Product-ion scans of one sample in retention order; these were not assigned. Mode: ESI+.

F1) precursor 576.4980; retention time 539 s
strong (>30%): 219.1738 298.3085 576.4958
medium (5-30%): 104.1068 177.1249 184.0759 220.1758 249.1453 293.1501 293.2931 301.1372 426.3347 480.4978 561.3477

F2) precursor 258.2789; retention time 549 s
strong (>30%): 146.0611 147.0682 175.0625
medium (5-30%): 130.0661 133.0535 159.9516 176.0672 188.0722 213.2708 216.1252
weak (<5%): 104.0583 161.0462 170.0584 218.0993

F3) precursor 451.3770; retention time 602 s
strong (>30%): 93.0681 97.0941 119.0885 151.1126 177.1039 226.2569 230.2473 240.2345 254.2836 271.2709 354.3377 409.3649 417.3857 451.3716

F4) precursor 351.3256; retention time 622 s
strong (>30%): 284.2951
medium (5-30%): 88.0761 95.0841 102.0905 139.1248 163.1043 177.1012 184.0729 264.2655 269.0957 284.2475 285.3027 291.2509 349.3039

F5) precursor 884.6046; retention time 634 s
strong (>30%): 884.6066
medium (5-30%): 133.0884 225.1325 287.1635 305.9761 306.9808 308.9971 364.1599 369.2263 424.4893 522.6105 524.6346 839.4368 881.4873

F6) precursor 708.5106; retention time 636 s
strong (>30%): 184.0732 551.3281 607.3923 663.4537
medium (5-30%): 185.0774 291.2337 439.2095 482.5318 495.2659 552.3302 608.3960 664.4552 665.4638 705.5828

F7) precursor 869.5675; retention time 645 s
strong (>30%): 207.1234
medium (5-30%): 165.1135 184.0722 203.1795 204.1283 208.1095 209.1042 210.1158 265.2759 309.2864 482.5201 520.4956 685.4407
weak (<5%): 205.1048

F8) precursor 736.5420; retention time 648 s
strong (>30%): 184.0746
medium (5-30%): 495.2627 551.3352 556.5047 605.5483 606.5608 607.3915 608.3948 663.4484 664.4560 665.4629
weak (<5%): 85.1019 120.9670 736.5323

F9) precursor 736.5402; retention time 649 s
strong (>30%): 184.0728
medium (5-30%): 56.0610 109.0929 184.1091 185.0754 261.2169 361.2666 551.3235 575.4904 607.3862 663.4588 733.5622 734.5754 736.5347

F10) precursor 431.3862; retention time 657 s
strong (>30%): 174.0556 398.3039
medium (5-30%): 95.0847 125.0809 149.1367 165.0903 174.0852 191.1102 215.1877 251.1667 412.3566 429.2741 429.3105 429.3977

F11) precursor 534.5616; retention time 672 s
strong (>30%): 140.0760 254.2799 268.3026 270.3147 282.2787 282.3154 284.2963 299.2990 380.3521 487.3315 493.4447 495.5392 532.5438 534.5649

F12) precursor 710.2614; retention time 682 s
strong (>30%): 667.2401 668.2400 669.2352
medium (5-30%): 184.0731 315.0580 607.3904 670.2418 671.2160 708.2626 710.2621
weak (<5%): 133.0840 482.5313 685.2480 708.5746

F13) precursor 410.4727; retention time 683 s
strong (>30%): 410.4731
medium (5-30%): 115.0764 140.0855 144.1113 177.1622 190.9485 195.1409 247.2478 266.2989 282.1669 285.3076 313.1805 366.2576 408.3576

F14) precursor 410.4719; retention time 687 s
strong (>30%): 410.4739
medium (5-30%): 95.0867 97.1055 107.0808 143.1083 174.0580 177.1673 184.0736 193.1935 211.0122 214.2528 242.2863 311.8378 350.2544

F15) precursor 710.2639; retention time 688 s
strong (>30%): 184.0711 607.4026 667.2368 668.2386 669.2325 670.2376
medium (5-30%): 101.0704 104.0723 424.5186 425.3094 482.5328 669.3602 707.5966 710.2693

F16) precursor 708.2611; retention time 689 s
strong (>30%): 667.2347 668.2414 669.2343 708.2613
medium (5-30%): 184.0698 185.0837 482.5268 565.5427 667.7507 670.2341 685.2431 705.6207 706.4635 706.5344

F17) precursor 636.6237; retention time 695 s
strong (>30%): 264.2683 282.2799
medium (5-30%): 117.0784 252.2638 265.2670 268.2976 286.3116 311.2932 336.7066 367.3604 495.4434 619.6207 633.6210 634.5828

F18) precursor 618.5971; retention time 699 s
strong (>30%): 618.5911
medium (5-30%): 105.0661 121.0630 143.0795 191.1348 250.2474 264.2710 265.2514 350.2598 383.1825 551.4115 600.6348 615.5342 616.5286

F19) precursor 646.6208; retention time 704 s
strong (>30%): 262.2505 264.2690
medium (5-30%): 132.0453 140.0833 244.1730 252.2677 265.2760 363.3692 421.3599 509.4610 519.4683 630.6077 644.6288 646.6276

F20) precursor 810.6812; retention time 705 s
strong (>30%): 184.0741
medium (5-30%): 123.1215 207.9975 264.2676 627.5246 751.5219 808.6279
weak (<5%): 86.0954 146.9848 149.0934 183.9329 627.6103 630.6227 750.5689

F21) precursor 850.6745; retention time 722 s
strong (>30%): 850.6727
medium (5-30%): 184.0750 185.0860 325.2878 326.7342 337.2771 395.1675 522.5989 564.4427 572.5236 605.5530 670.5862 830.6454 846.6985

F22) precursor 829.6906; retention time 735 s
strong (>30%): 184.0722
medium (5-30%): 252.2735 264.2693 282.2746 289.2052 292.3084 619.6284 630.6260 631.6256 648.6221 649.6286 650.6187 810.6805 829.6902

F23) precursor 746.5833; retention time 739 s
strong (>30%): 184.0732 605.5511
medium (5-30%): 133.0882 164.0062 168.1098 176.9710 207.1286 230.1435 252.2857 265.2764 606.5613 685.4842 743.5779 744.8255

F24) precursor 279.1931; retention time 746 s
strong (>30%): 149.0226
medium (5-30%): 100.0740 133.1053 141.0706 149.0567 150.1031 177.0642 190.0788 191.1407 201.0474 202.0446 233.1956 239.1109 277.2498

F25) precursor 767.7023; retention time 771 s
strong (>30%): 184.0729 260.1664 261.1703 627.5355 628.5356
medium (5-30%): 121.1079 210.1791 258.1502 341.3063 508.5443 577.5621 605.5543 623.4975 765.5018

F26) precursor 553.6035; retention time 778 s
strong (>30%): 270.2803 508.5440 509.5484 550.6265 551.6334
medium (5-30%): 226.2525 254.2828 255.2884 282.3175 311.2914 492.5594 510.5559 538.5052 550.4138

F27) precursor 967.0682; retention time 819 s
strong (>30%): 922.0109
medium (5-30%): 291.9258 309.0425 742.4117 791.1410 799.5836 800.6294 822.8465 825.1803 923.0179 924.0219 924.9621 926.7827 937.7925

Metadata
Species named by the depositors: Pseudomonas aeruginosa group
Mass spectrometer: maXis
Study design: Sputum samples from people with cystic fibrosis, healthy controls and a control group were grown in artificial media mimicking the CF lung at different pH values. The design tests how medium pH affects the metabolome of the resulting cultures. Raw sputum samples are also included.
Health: cystic fibrosis
Material: sputum culture in artificial CF medium
Setting: pH 5.5
Dataset: WinCF pH Experiments
